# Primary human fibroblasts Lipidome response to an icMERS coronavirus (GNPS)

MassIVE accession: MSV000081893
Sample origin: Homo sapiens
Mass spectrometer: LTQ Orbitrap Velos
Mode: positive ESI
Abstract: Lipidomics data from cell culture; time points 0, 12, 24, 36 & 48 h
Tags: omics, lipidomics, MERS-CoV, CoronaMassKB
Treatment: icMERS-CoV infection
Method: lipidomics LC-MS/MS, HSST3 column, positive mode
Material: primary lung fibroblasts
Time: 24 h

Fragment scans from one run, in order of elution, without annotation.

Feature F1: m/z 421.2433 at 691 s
m/z | intensité [%]
----- | -----
319.2273 | 100
320.3247 | 3
337.2408 | 17
375.3105 | 8
376.3060 | 23
403.3225 | 5

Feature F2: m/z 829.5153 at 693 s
m/z | intensité [%]
----- | -----
644.7609 | 32
702.8918 | 17
716.5952 | 37
742.7114 | 54
771.5138 | 26
785.3983 | 25
797.5563 | 23
811.6658 | 59
812.6564 | 100
821.1696 | 32

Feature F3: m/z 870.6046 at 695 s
m/z | intensité [%]
----- | -----
685.7758 | 89
765.1881 | 36
783.4946 | 43
803.5831 | 100
805.7614 | 64
817.7080 | 39
821.7583 | 31
852.5790 | 44
853.4568 | 58
861.7908 | 63

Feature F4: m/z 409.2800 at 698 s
m/z | intensité [%]
----- | -----
274.1716 | 4
283.2901 | 3
309.2042 | 2
336.3109 | 5
349.2956 | 5
351.3776 | 3
363.2506 | 3
378.2529 | 3
391.2894 | 34
392.3296 | 100

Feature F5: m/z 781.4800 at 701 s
m/z | intensité [%]
----- | -----
390.3641 | 74
687.3383 | 22
721.6508 | 22
723.5773 | 24
737.3948 | 23
749.3889 | 25
763.5593 | 29
764.4897 | 70
773.2583 | 52
781.4725 | 100

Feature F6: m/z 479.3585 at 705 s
m/z | intensité [%]
----- | -----
109.0664 | 2
308.1960 | 63
317.7549 | 2
345.4045 | 3
374.2432 | 33
392.2528 | 100
479.3570 | 6

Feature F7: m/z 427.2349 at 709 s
m/z | intensité [%]
----- | -----
111.0438 | 27
140.1064 | 100
149.0228 | 26
185.1160 | 13
193.0486 | 55
203.1272 | 13
217.0848 | 34
341.0642 | 81
359.0747 | 68
427.2390 | 17

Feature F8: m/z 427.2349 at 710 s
m/z | intensité [%]
----- | -----
185.0724 | 28
269.2083 | 100
287.2583 | 20
315.2639 | 51
341.1496 | 51
367.3372 | 21
369.3611 | 16
395.2681 | 24
409.2365 | 96
410.3077 | 49

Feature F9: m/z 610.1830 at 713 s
m/z | intensité [%]
----- | -----
149.0443 | 18
221.0834 | 29
239.0940 | 19
281.0503 | 15
285.0087 | 36
299.0608 | 25
355.0686 | 100
400.9834 | 12
415.0351 | 9
418.9938 | 8

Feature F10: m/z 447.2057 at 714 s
m/z | intensité [%]
----- | -----
95.0255 | 1
161.0721 | 1
165.0307 | 8
241.0612 | 3
297.1245 | 6
335.0804 | 1
353.1866 | 46
391.1419 | 24
447.2043 | 100

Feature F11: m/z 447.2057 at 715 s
m/z | intensité [%]
----- | -----
289.2777 | 4
297.2826 | 4
307.2376 | 4
353.2616 | 60
391.1982 | 100
415.3151 | 4
428.4774 | 5
429.3463 | 23
430.2499 | 8
431.2164 | 24

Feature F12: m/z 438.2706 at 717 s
m/z | intensité [%]
----- | -----
298.2587 | 5
338.3372 | 7
339.2757 | 9
379.2318 | 4
383.3565 | 3
393.4464 | 5
394.3180 | 17
407.3819 | 3
421.4422 | 18
422.3204 | 100
